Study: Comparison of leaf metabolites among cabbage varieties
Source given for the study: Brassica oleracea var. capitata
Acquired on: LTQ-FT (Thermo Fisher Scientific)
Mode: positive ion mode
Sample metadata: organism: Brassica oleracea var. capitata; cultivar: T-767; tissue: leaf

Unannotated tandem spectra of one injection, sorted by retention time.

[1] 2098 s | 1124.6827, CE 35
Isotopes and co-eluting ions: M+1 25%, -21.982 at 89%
	994.8518[51]
	995.7302[59]
	1038.6821[31]
	1065.6221[487]
	1066.6395[1000]
	1096.7009[44]
	1105.7378[125]
	1106.6326[243]

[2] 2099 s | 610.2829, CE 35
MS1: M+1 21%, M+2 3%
	174.2219[21]
	195.0936[145]
	236.1545[68]
	336.2855[21]
	365.2692[118]
	366.2101[44]
	368.2054[112]
	369.3251[23]
	397.1992[941]
	398.2475[254]
	434.1592[31]
	436.2548[109]
	437.3488[32]
	448.2241[1000]
	449.2310[243]
	577.2718[201]
	578.2808[102]
	592.2181[40]

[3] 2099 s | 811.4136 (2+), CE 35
	666.1754[136]
	679.7908[121]
	680.4614[414]
	722.9052[134]
	736.7031[1000]
	737.4637[274]
	787.8142[46]
	788.5436[165]
	793.2373[44]
	793.8788[64]
	801.8647[46]
	1065.4558[54]
	1066.4956[58]
	1164.5608[111]
	1165.6156[173]
	1166.5845[55]
	1221.5653[62]
	1222.5125[77]

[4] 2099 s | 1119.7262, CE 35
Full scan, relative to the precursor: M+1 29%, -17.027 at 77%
	761.8724[104]
	763.4071[310]
	768.4903[85]
	777.0299[658]
	778.3168[286]
	794.7654[480]
	799.7976[249]
	863.6624[146]
	899.2352[275]
	910.5748[300]
	956.3931[594]
	957.7177[1000]
	962.6342[233]
	1009.4669[539]
	1075.9379[571]
	1089.7814[229]
	1091.6774[567]

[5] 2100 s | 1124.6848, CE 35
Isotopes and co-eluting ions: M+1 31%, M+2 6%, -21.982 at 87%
	864.5673[22]
	994.6049[62]
	995.7412[75]
	1037.6495[32]
	1038.6964[38]
	1062.7090[20]
	1065.7129[829]
	1066.6526[1000]
	1095.6594[31]
	1096.7197[36]
	1105.6562[175]
	1106.6001[264]

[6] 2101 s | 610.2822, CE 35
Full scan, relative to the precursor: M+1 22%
	174.1897[29]
	195.1003[157]
	236.2597[71]
	365.2357[118]
	366.2543[66]
	368.2476[121]
	369.3239[25]
	397.2596[905]
	398.3167[265]
	434.2636[24]
	436.1755[144]
	437.3012[34]
	448.2012[1000]
	449.2128[261]
	577.2590[219]
	578.3505[107]
	591.2422[31]
	592.2981[38]

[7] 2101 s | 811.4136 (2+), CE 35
	665.8433[60]
	666.5883[95]
	680.0990[456]
	680.9692[111]
	722.5996[140]
	736.6584[1000]
	737.4867[221]
	787.8632[62]
	788.5101[140]
	793.3149[65]
	794.1271[75]
	1065.4658[61]
	1066.4993[52]
	1164.5620[141]
	1165.6027[108]
	1166.7325[37]
	1221.6116[44]
	1222.5891[50]

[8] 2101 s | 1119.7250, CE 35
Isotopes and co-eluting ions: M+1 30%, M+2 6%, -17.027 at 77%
	559.4852[168]
	586.2655[244]
	636.4655[199]
	682.1881[274]
	722.7470[323]
	795.4944[487]
	813.4602[560]
	920.9590[426]
	962.9580[257]
	1034.0397[278]
	1073.5181[1000]
	1091.7325[518]
	1101.3516[217]

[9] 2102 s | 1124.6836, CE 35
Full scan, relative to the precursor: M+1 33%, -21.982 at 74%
	863.5427[21]
	898.5702[22]
	994.6028[73]
	995.7349[73]
	1037.6204[35]
	1038.7444[35]
	1065.6903[1000]
	1066.6362[913]
	1095.5709[35]
	1096.5675[32]
	1105.6682[242]
	1106.6350[225]

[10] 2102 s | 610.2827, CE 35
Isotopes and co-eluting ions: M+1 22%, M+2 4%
	174.1444[25]
	195.1793[146]
	224.1458[29]
	236.1749[70]
	365.1614[136]
	366.2215[52]
	368.2228[135]
	369.2532[44]
	397.2509[980]
	398.2409[320]
	434.2756[42]
	436.1431[122]
	437.2449[37]
	448.2415[1000]
	449.2141[349]
	577.2868[244]
	578.3835[123]
	592.3437[24]

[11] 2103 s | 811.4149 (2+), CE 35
	665.8271[43]
	666.5579[80]
	680.1415[487]
	680.8874[109]
	722.6292[100]
	728.1373[50]
	736.6714[1000]
	737.3896[190]
	788.2013[157]
	789.0038[61]
	792.8412[42]
	793.6771[75]
	1065.4016[53]
	1066.4856[54]
	1164.5126[105]
	1165.5593[123]
	1221.5742[51]
	1222.6008[52]

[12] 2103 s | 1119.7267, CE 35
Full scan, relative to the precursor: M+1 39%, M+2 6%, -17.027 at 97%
	652.7977[76]
	663.1478[241]
	668.5290[158]
	722.5549[217]
	724.1060[296]
	794.3412[558]
	797.7311[547]
	852.5140[309]
	957.0654[564]
	957.7242[468]
	967.9985[232]
	976.6801[96]
	988.4243[395]
	992.0570[116]
	1041.7241[478]
	1075.7004[296]
	1076.7393[321]
	1088.8972[1000]

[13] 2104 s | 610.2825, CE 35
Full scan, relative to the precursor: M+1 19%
	174.1169[29]
	195.1215[152]
	196.0641[26]
	236.1022[71]
	365.2355[110]
	366.3152[53]
	368.1531[106]
	369.3110[29]
	397.2313[927]
	398.2272[300]
	434.2056[34]
	436.1849[120]
	437.2441[32]
	448.2483[1000]
	449.2303[312]
	577.2574[220]
	578.3400[103]
	592.2408[34]

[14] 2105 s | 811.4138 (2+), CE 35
	666.1353[140]
	667.0391[40]
	679.8270[193]
	680.5202[425]
	722.7408[122]
	736.6965[1000]
	737.5001[257]
	788.2784[151]
	793.2686[62]
	794.0568[68]
	801.7289[41]
	1065.4988[69]
	1066.5229[65]
	1164.6235[133]
	1165.6221[167]
	1166.5955[42]
	1221.6991[65]
	1222.6239[74]

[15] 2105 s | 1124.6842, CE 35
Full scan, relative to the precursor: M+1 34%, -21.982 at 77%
	864.5365[22]
	994.5635[37]
	995.5732[79]
	1037.7539[24]
	1038.7875[38]
	1065.6345[559]
	1066.6196[1000]
	1067.7531[27]
	1095.5798[22]
	1096.6316[35]
	1105.7128[121]
	1106.7574[242]

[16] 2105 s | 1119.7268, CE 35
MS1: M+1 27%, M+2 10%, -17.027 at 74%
	487.4025[523]
	552.3297[402]
	701.0527[1000]
	777.2916[244]
	794.5238[404]
	795.3853[362]
	957.0509[359]
	962.6399[323]
	1006.4270[203]
	1008.7544[112]
	1083.7223[385]
	1092.1233[413]
	1101.4690[724]

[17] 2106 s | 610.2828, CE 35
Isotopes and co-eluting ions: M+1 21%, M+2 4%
	174.0912[23]
	195.2147[152]
	224.1467[25]
	236.1549[65]
	365.2413[106]
	366.3330[49]
	368.1518[104]
	397.2592[1000]
	398.2525[240]
	434.3403[23]
	436.2428[121]
	437.1755[35]
	448.1766[996]
	449.1633[228]
	577.2593[239]
	578.3372[91]
	591.2368[23]
	592.2523[34]

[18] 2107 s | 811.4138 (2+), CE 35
	666.1373[122]
	679.8098[336]
	680.4884[465]
	722.6661[167]
	723.6002[64]
	736.3309[558]
	737.0676[1000]
	788.2448[211]
	789.0173[64]
	793.2661[94]
	793.9410[62]
	801.7088[71]
	1065.4534[87]
	1066.4846[62]
	1164.5621[175]
	1165.5564[161]
	1221.5511[65]
	1222.5842[79]

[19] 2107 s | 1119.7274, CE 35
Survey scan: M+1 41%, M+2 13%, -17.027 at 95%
	516.4286[489]
	633.4928[295]
	683.7184[246]
	828.6138[337]
	861.1952[313]
	862.8253[192]
	942.8052[287]
	957.3619[1000]
	962.8741[482]
	979.2739[307]
	990.4171[194]
	1009.7148[156]
	1062.7507[596]
	1101.5861[384]

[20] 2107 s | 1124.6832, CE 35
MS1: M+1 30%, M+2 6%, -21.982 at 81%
	863.5311[28]
	864.4825[23]
	898.5338[22]
	994.5885[79]
	995.6000[68]
	1037.6910[26]
	1038.6333[39]
	1065.6675[1000]
	1066.6155[951]
	1095.6171[37]
	1096.6396[45]
	1105.6833[222]
	1106.6344[261]

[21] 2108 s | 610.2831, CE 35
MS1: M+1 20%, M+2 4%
	195.1115[131]
	224.2065[27]
	236.1264[80]
	336.1542[23]
	365.2225[119]
	366.2884[50]
	368.1794[114]
	369.2858[22]
	397.2925[1000]
	398.3435[277]
	434.3151[39]
	436.0879[144]
	437.2053[39]
	448.2391[953]
	449.3489[269]
	577.3263[241]
	578.3032[92]
	592.2932[34]

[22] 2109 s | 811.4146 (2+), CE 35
	666.1762[158]
	680.1922[533]
	680.9672[121]
	722.7704[151]
	727.8222[52]
	736.7015[1000]
	737.5649[305]
	788.2698[168]
	788.9877[74]
	793.2899[82]
	794.1038[69]
	801.8299[44]
	1065.5137[54]
	1066.5017[62]
	1164.5156[145]
	1165.5347[160]
	1221.5730[49]
	1222.5916[73]

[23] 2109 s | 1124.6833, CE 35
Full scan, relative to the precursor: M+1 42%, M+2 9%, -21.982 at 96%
	863.5051[34]
	898.5569[21]
	994.5958[95]
	995.6204[81]
	1037.5448[31]
	1038.6255[38]
	1062.7823[21]
	1065.6406[937]
	1066.6412[1000]
	1095.6453[30]
	1096.6163[32]
	1105.7023[219]
	1106.6685[259]

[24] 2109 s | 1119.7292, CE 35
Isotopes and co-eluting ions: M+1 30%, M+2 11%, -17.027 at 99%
	339.3474[169]
	606.3851[175]
	758.6390[380]
	794.0355[193]
	795.5035[302]
	901.0374[133]
	903.2689[801]
	935.4790[208]
	1091.5865[1000]
	1101.4860[269]
	1104.5117[141]

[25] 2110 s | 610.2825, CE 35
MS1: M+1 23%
	174.1555[20]
	195.0620[178]
	236.2183[90]
	348.1581[32]
	365.2247[114]
	366.3015[59]
	368.2219[129]
	369.3319[25]
	397.2533[1000]
	398.2554[325]
	434.2041[29]
	436.1854[135]
	437.1129[42]
	448.2317[945]
	449.2479[303]
	577.3034[237]
	578.3375[123]
	592.2734[38]

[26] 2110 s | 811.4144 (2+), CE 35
	666.1057[144]
	666.9941[57]
	679.8522[280]
	680.4636[519]
	722.7832[213]
	736.4673[689]
	737.2119[1000]
	788.3396[211]
	789.1458[59]
	793.2013[73]
	793.8500[86]
	1065.4612[81]
	1066.5842[83]
	1164.5172[177]
	1165.5999[181]
	1166.7015[65]
	1221.5726[89]
	1222.6807[85]

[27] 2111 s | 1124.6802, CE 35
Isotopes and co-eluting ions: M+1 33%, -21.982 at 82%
	863.5486[28]
	864.4684[22]
	994.6248[74]
	995.6677[73]
	1037.6575[27]
	1038.7418[43]
	1065.7749[1000]
	1066.6793[964]
	1095.5952[36]
	1096.6780[40]
	1105.6453[172]
	1106.6954[300]

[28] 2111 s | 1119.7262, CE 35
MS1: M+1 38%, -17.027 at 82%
	537.9519[743]
	589.4340[704]
	668.2197[652]
	737.3923[657]
	766.9609[220]
	795.1099[1000]
	939.5477[189]
	985.8146[497]
	1091.6042[272]

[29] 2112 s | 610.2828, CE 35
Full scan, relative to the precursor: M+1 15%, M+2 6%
	174.2162[26]
	195.1608[141]
	224.2395[24]
	236.1881[70]
	365.2306[110]
	366.2987[41]
	368.1937[110]
	369.3225[24]
	397.2729[996]
	398.3163[214]
	434.2287[24]
	436.2175[152]
	437.2471[26]
	448.2172[1000]
	449.2173[228]
	577.3002[223]
	578.3198[84]
	592.3057[37]

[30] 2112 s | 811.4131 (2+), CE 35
	665.7955[51]
	666.4155[91]
	680.0993[500]
	681.1166[115]
	722.7112[123]
	736.6801[1000]
	737.4571[251]
	787.9051[107]
	788.5961[165]
	793.1260[69]
	793.9378[65]
	801.9126[79]
	1065.4976[71]
	1066.5032[58]
	1164.5955[143]
	1165.6263[112]
	1221.5927[57]
	1222.6332[68]
